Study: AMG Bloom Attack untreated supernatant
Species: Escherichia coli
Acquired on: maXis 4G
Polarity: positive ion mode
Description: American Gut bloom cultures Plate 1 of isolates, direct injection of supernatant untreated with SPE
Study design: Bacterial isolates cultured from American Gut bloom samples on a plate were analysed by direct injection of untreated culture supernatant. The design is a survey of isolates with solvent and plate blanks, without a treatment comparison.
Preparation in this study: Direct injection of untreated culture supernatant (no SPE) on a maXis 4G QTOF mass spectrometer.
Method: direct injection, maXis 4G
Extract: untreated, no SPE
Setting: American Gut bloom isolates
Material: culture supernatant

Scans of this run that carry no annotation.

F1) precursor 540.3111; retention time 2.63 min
86.0967 / 19
141.1038 / 7
155.1181 / 12
183.1148 / 8
183.1511 / 17
195.1139 / 6
200.1409 / 71
201.1255 / 7
201.1424 / 7
211.1465 / 10
215.1405 / 100
216.1420 / 11
228.1371 / 16
308.1991 / 10
316.1900 / 7
417.7432 / 10
418.2432 / 8
537.3033 / 7

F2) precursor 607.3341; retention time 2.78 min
86.0958 / 9
127.0861 / 5
133.0625 / 5
136.0755 / 16
155.0822 / 13
183.1494 / 13
185.1643 / 9
213.0877 / 9
213.1618 / 13
217.1334 / 11
230.1144 / 100
231.1165 / 9
245.1269 / 5
252.1368 / 5
337.2239 / 8
342.2389 / 6
365.2164 / 6
594.3257 / 7

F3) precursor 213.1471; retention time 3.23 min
84.0800 / 2
86.0960 / 3
112.0281 / 1
114.0716 / 1
116.0696 / 1
130.0635 / 1
134.0812 / 1
135.0888 / 1
137.0748 / 1
139.1267 / 1
148.0849 / 1
152.9827 / 1
155.1429 / 2
162.0068 / 1
170.0602 / 2
198.0592 / 1
211.1399 / 2
213.1471 / 100

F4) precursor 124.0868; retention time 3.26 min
83.0619 / 9
96.0519 / 8
99.9471 / 4
106.0735 / 20
107.0785 / 9
108.0422 / 7
124.0886 / 100

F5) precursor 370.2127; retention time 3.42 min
86.0972 / 15
132.1006 / 4
160.0532 / 4
178.0626 / 47
179.0616 / 4
183.1529 / 22
188.0476 / 16
206.0574 / 28
211.1452 / 13
212.1461 / 5
229.1576 / 75
242.1463 / 5
273.0611 / 4
273.1355 / 100
273.1840 / 4
274.1384 / 14
301.1306 / 72
302.1329 / 15

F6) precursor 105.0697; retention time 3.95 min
79.0558 / 18
105.0700 / 100

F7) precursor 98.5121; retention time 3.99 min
80.9783 / 6
87.0044 / 100
96.0092 / 64
97.0057 / 13

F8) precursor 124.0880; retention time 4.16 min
83.0615 / 6
102.9712 / 5
105.0707 / 5
106.0718 / 18
124.0855 / 100

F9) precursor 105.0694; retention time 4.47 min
79.0544 / 15
99.0240 / 9
103.0557 / 20
105.0682 / 100

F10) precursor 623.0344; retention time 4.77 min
243.9406 / 62
244.9234 / 27
245.9370 / 83
246.9210 / 39
247.9339 / 54
248.9201 / 26
267.9376 / 25
269.9325 / 25
287.9509 / 24
289.9428 / 32
329.9566 / 24
331.9527 / 31
393.9745 / 38
455.9869 / 30
475.9963 / 52
540.0041 / 64
558.0154 / 26
623.0334 / 100

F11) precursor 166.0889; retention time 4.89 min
84.9562 / 9
102.9746 / 9
103.0506 / 9
107.0418 / 6
120.0807 / 100
121.0787 / 6
123.0855 / 5
124.0869 / 45
125.9809 / 7
139.1290 / 5
145.0508 / 8
149.0280 / 5
163.0623 / 6

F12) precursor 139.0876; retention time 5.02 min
112.0892 / 10
121.0732 / 25
131.9656 / 8
139.0884 / 100

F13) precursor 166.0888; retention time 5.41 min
84.0822 / 6
102.9708 / 10
103.0518 / 21
119.0775 / 5
120.0806 / 100
121.0859 / 22
122.0731 / 4
124.0885 / 44
125.0659 / 3
125.0795 / 6
125.9881 / 3
137.0405 / 8
143.9964 / 5
149.0668 / 10
149.0927 / 3
150.0616 / 10
162.0069 / 5

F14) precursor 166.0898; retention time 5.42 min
84.9593 / 7
104.0583 / 5
107.9279 / 4
120.0517 / 4
120.0801 / 100
124.0879 / 23
125.0780 / 5
125.9877 / 5
131.0372 / 5
140.0902 / 5
150.0532 / 3
152.9549 / 6
162.0116 / 6

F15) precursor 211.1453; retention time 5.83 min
86.0942 / 19
91.9804 / 5
114.0949 / 10
143.9951 / 8
147.1103 / 7
168.1579 / 8
171.1152 / 12
183.1502 / 24
186.1049 / 9
186.9347 / 6
211.1460 / 100

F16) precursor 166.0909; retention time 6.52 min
80.9437 / 4
84.0445 / 6
107.0619 / 7
120.0829 / 100
121.0831 / 15
124.0856 / 75
125.0837 / 5
148.0876 / 9

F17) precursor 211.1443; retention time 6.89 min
86.0942 / 7
98.0579 / 11
120.9629 / 2
126.0901 / 4
138.1089 / 4
138.1273 / 3
144.0583 / 6
154.0563 / 4
166.1027 / 5
168.0702 / 4
183.1398 / 8
189.9703 / 5
193.1121 / 3
196.1309 / 5
203.1102 / 9
211.1463 / 100

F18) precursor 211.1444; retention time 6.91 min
98.0592 / 11
114.0911 / 9
137.0719 / 9
168.1344 / 6
170.0814 / 5
171.0896 / 7
183.1450 / 4
211.1425 / 100

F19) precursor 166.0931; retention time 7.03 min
77.0400 / 5
103.0532 / 3
107.0624 / 6
120.0812 / 100
121.0770 / 4
124.0652 / 4
124.0872 / 45
125.0706 / 8
126.0611 / 4
126.0790 / 5
131.0492 / 4
138.1119 / 4
143.9698 / 5
148.0867 / 3
149.0634 / 8
150.0703 / 6
152.0914 / 6
153.0834 / 4

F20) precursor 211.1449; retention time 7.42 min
86.0964 / 11
98.0609 / 5
126.0626 / 6
139.0883 / 7
149.0475 / 5
150.0625 / 8
154.0732 / 11
168.0459 / 4
168.0753 / 9
169.0853 / 4
193.0836 / 9
211.1467 / 100

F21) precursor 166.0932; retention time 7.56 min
80.0505 / 4
83.0596 / 8
103.0539 / 4
107.0603 / 3
108.0664 / 4
120.0800 / 100
121.0859 / 8
124.0854 / 53
125.0739 / 4
148.0891 / 13
149.0659 / 3

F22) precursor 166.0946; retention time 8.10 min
83.0629 / 9
84.0427 / 10
103.0486 / 4
107.0513 / 5
120.0804 / 100
121.0841 / 5
124.0872 / 70
125.0767 / 10
126.0829 / 3
138.0531 / 4
148.0875 / 4
149.0636 / 6
149.0876 / 5
166.0976 / 87

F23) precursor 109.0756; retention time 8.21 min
88.0000 / 19
109.0758 / 100

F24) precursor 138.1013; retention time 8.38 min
80.9477 / 8
83.0598 / 8
122.0627 / 10
122.1064 / 10
123.0790 / 12
124.0875 / 6
138.1035 / 100

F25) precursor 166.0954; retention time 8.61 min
80.9454 / 2
84.0475 / 6
103.0539 / 3
107.0559 / 4
120.0809 / 67
121.0509 / 2
121.0857 / 6
124.0868 / 71
125.0790 / 10
132.0432 / 3
140.0627 / 3
149.0528 / 3
149.0735 / 3
150.1048 / 2
166.0977 / 100

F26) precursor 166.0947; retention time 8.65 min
81.0689 / 3
84.0422 / 8
107.0483 / 2
107.0632 / 3
112.1085 / 3
120.0798 / 70
121.0871 / 5
123.0960 / 3
124.0859 / 65
125.0853 / 7
131.0533 / 6
139.1247 / 6
147.0920 / 2
148.0904 / 5
149.0642 / 3
149.0870 / 4
151.1176 / 3
166.0982 / 100

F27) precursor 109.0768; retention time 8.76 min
88.0082 / 8
109.0757 / 100

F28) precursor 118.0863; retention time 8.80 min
118.0862 / 100
118.1242 / 9
118.2333 / 5

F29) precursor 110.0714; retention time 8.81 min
106.0119 / 5
110.0704 / 100

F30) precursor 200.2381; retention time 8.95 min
80.9479 / 14
82.9449 / 8
123.1177 / 7
138.9107 / 11
140.1526 / 8
144.9242 / 4
153.0804 / 10
156.9860 / 6
164.9480 / 10
172.0895 / 8
176.9809 / 12
177.9793 / 9
182.0726 / 9
186.0863 / 13
200.2405 / 100

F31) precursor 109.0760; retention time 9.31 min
93.0445 / 7
109.0755 / 100

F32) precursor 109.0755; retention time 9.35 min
102.9570 / 4
109.0751 / 100

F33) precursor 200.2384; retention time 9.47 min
80.9509 / 14
82.9370 / 12
119.0558 / 8
119.9512 / 9
127.0832 / 8
132.0704 / 7
133.9769 / 7
142.0544 / 10
150.0661 / 9
152.1516 / 9
160.0787 / 15
173.0660 / 7
200.2396 / 100

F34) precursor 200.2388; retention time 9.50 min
82.9406 / 100
85.1024 / 68
123.0785 / 42
134.0667 / 61
147.9894 / 84
158.9704 / 53
159.0853 / 53
165.9784 / 45
169.0741 / 66
170.0875 / 53

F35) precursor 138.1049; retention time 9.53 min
80.9478 / 19
84.0433 / 13
94.0671 / 15
97.0719 / 14
121.0689 / 8
122.0732 / 18
138.1028 / 100

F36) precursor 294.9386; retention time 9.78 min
82.9478 / 10
83.0915 / 9
90.9570 / 10
90.9777 / 100
97.0980 / 10
133.0010 / 7
158.9639 / 65
159.9672 / 7
162.0252 / 7
172.0923 / 7
178.9816 / 8
179.0506 / 8
205.0116 / 9
226.9545 / 26
233.0740 / 12
235.1954 / 8
237.1138 / 7
241.1411 / 11

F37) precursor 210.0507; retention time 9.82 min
82.9121 / 8
109.0733 / 14
119.0618 / 17
126.0573 / 7
131.0593 / 5
150.0743 / 9
151.1117 / 8
152.1109 / 7
167.1114 / 8
210.0502 / 100

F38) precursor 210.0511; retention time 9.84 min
80.9487 / 6
82.0652 / 8
82.9255 / 7
82.9398 / 6
95.0831 / 6
119.0754 / 10
150.0650 / 5
151.0673 / 8
152.1182 / 6
153.1684 / 6
167.0949 / 8
175.0923 / 9
192.1473 / 10
210.0514 / 100

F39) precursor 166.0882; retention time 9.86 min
103.0557 / 5
120.0803 / 100
121.0840 / 5
124.0869 / 14
125.0819 / 4
131.0523 / 4
149.0607 / 7

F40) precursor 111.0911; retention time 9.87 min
83.0585 / 3
84.0545 / 8
98.0064 / 6
111.0920 / 100

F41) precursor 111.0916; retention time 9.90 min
110.0630 / 9
110.0766 / 14
111.0695 / 38
111.0922 / 100
111.1493 / 7

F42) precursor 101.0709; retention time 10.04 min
100.1148 / 4
100.1272 / 5
101.0483 / 13
101.0706 / 100
101.1188 / 4

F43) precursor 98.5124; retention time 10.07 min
77.9989 / 4
87.0041 / 100
88.0042 / 8
95.0127 / 7
96.0100 / 94
97.0106 / 28

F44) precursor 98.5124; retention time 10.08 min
77.9982 / 8
87.0048 / 93
88.0040 / 10
90.9478 / 5
95.0123 / 3
96.0094 / 100
97.0095 / 27

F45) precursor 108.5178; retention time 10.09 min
77.9998 / 6
82.9972 / 3
86.0067 / 5
87.0041 / 100
95.0126 / 7
96.0092 / 67
105.0159 / 12

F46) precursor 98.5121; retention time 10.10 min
78.0000 / 7
86.0086 / 4
87.0042 / 100
88.0048 / 9
88.0239 / 3
96.0095 / 84
97.0098 / 28

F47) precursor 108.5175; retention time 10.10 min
77.9988 / 8
86.0065 / 16
87.0042 / 100
95.0122 / 5
96.0096 / 75
97.0098 / 5
106.0166 / 4

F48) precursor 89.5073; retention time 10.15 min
77.9986 / 4
86.0069 / 5
87.0043 / 100

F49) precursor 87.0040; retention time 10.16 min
82.0015 / 23
82.9957 / 20
87.0033 / 100

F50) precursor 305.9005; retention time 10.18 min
141.9643 / 8
179.8812 / 19
197.8903 / 10
208.8902 / 8
215.8643 / 10
215.8897 / 10
226.8931 / 48
230.8632 / 8
232.8766 / 15
236.8777 / 10
253.8860 / 22
254.8849 / 23
264.8727 / 19
280.1612 / 9
282.8851 / 100
283.0967 / 12
283.8899 / 17
284.8885 / 15

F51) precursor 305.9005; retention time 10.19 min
136.9556 / 8
177.9777 / 10
179.8781 / 9
197.8897 / 23
208.8853 / 15
222.8679 / 15
226.8951 / 42
240.8722 / 14
246.8615 / 16
253.8821 / 17
258.8841 / 9
264.8695 / 20
280.8907 / 8
281.8894 / 17
282.8183 / 8
282.8864 / 100
283.0478 / 9
283.8860 / 14

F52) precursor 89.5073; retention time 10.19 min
77.9988 / 7
86.0062 / 3
87.0042 / 100

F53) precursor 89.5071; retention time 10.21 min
77.9988 / 6
87.0041 / 100

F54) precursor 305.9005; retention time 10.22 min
127.8659 / 14
179.8781 / 14
180.8891 / 16
195.8965 / 15
197.8910 / 46
208.8838 / 51
210.8016 / 17
215.9061 / 60
216.8927 / 15
226.8939 / 79
235.9013 / 15
253.8780 / 44
258.8906 / 14
264.8759 / 59
268.0591 / 13
280.8879 / 18
282.8827 / 100
283.8872 / 29

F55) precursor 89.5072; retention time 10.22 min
77.9987 / 7
87.0041 / 100

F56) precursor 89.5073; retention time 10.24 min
77.9989 / 9
87.0043 / 100

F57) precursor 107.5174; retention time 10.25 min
86.0064 / 100
86.1103 / 7
87.0037 / 59
88.9310 / 23
94.0133 / 9
95.0117 / 93
96.0096 / 55
97.0042 / 5
98.0166 / 16
98.9438 / 10
100.9436 / 6
104.0171 / 25
105.0034 / 13

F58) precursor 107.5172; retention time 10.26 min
77.0025 / 5
77.9957 / 6
86.0058 / 100
87.0043 / 62
88.9333 / 13
88.9735 / 4
95.0116 / 38
96.0078 / 40
98.0129 / 10
99.9469 / 9
103.9931 / 3
104.0182 / 5
105.0113 / 7

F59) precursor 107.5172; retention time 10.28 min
83.9975 / 13
86.0062 / 100
87.0041 / 58
88.9348 / 13
90.9457 / 6
95.0121 / 46
96.0092 / 22
97.9501 / 8
98.0129 / 6
99.9501 / 5
100.8865 / 4
104.0100 / 7
105.0150 / 8

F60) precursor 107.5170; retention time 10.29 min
76.9980 / 13
79.9439 / 11
86.0064 / 100
86.0678 / 9
87.0032 / 30
88.9329 / 13
89.9392 / 7
90.9029 / 5
95.0119 / 62
96.0092 / 24
97.0111 / 15
97.0298 / 35
97.9371 / 6
97.9591 / 9
97.9910 / 7
98.0076 / 8
104.9974 / 7
105.0134 / 7

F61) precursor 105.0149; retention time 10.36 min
78.9986 / 63
95.0500 / 66
96.0091 / 100
98.0121 / 91
103.0470 / 77

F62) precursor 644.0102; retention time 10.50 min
252.0390 / 12
263.8454 / 15
287.0703 / 12
294.9462 / 11
295.9533 / 10
310.8636 / 15
318.3893 / 10
353.8787 / 11
366.8702 / 10
375.6971 / 9
402.3219 / 11
429.4511 / 13
481.3034 / 13
510.3282 / 15
561.4946 / 9
572.2761 / 13
588.7574 / 12
644.0048 / 100

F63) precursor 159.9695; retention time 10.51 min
88.9344 / 17
90.9479 / 100
99.9521 / 20
101.9621 / 13
107.9490 / 19
113.9651 / 34
116.0263 / 15
128.9473 / 24
130.9661 / 19
131.9757 / 36
133.9903 / 14
135.9466 / 43
141.9579 / 62
146.9625 / 19
148.0402 / 14
149.9832 / 19
152.0322 / 16
159.9716 / 76

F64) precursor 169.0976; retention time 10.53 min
84.9616 / 10
85.9613 / 10
86.0961 / 9
98.0589 / 5
99.0567 / 7
122.0808 / 8
125.9615 / 7
131.9734 / 12
133.9687 / 5
141.0964 / 13
144.9969 / 8
146.0376 / 9
147.0343 / 8
148.9917 / 6
157.9796 / 8
159.0012 / 6
160.8858 / 9
169.0943 / 100

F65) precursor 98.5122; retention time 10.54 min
77.9991 / 9
87.0043 / 100
96.0099 / 83
96.9910 / 4
97.0104 / 3

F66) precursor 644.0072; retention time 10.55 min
300.0735 / 10
306.8667 / 8
310.7893 / 7
371.9337 / 8
418.9494 / 10
422.7741 / 8
425.3827 / 7
441.4671 / 10
442.7645 / 7
448.4666 / 8
474.3497 / 8
489.2739 / 13
499.8027 / 8
540.7607 / 8
588.6202 / 7
604.6578 / 10
630.9493 / 8
644.0131 / 100

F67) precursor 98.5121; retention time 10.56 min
77.9985 / 11
85.9992 / 5
87.0035 / 100
88.0192 / 4
95.0142 / 7
96.0089 / 88

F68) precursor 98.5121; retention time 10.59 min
77.9975 / 14
86.0066 / 4
87.0038 / 100
96.0090 / 64
97.0070 / 6

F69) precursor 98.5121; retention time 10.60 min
77.9985 / 9
82.9973 / 4
86.0025 / 4
87.0042 / 100
87.0514 / 4
90.9482 / 13
95.9868 / 4
96.0090 / 73
97.0104 / 4

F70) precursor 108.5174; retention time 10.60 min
77.0023 / 5
78.0013 / 8
86.0063 / 9
87.0045 / 100
95.0132 / 4
95.9743 / 4
96.0097 / 49
97.0095 / 5
105.0115 / 8

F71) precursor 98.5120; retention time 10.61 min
82.9957 / 3
87.0045 / 100
90.9557 / 3
96.0091 / 97

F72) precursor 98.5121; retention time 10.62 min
77.9984 / 6
78.9987 / 4
80.9944 / 3
86.0050 / 14
87.0044 / 79
95.0125 / 9
95.9864 / 5
96.0097 / 100
97.0098 / 10

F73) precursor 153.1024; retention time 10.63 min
107.0631 / 11
111.0775 / 25
113.9446 / 13
118.9076 / 13
118.9687 / 7
122.0833 / 26
123.0932 / 56
131.9734 / 17
133.9372 / 7
135.0306 / 8
135.0904 / 39
142.0358 / 12
149.9564 / 13
149.9997 / 8
153.1050 / 100

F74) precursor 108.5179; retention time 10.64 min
77.9988 / 9
86.0063 / 9
87.0052 / 100
89.9331 / 5
90.9469 / 9
95.0134 / 6
96.0096 / 97
99.0134 / 6
99.9498 / 5
104.0151 / 6
105.0146 / 24
106.0359 / 4
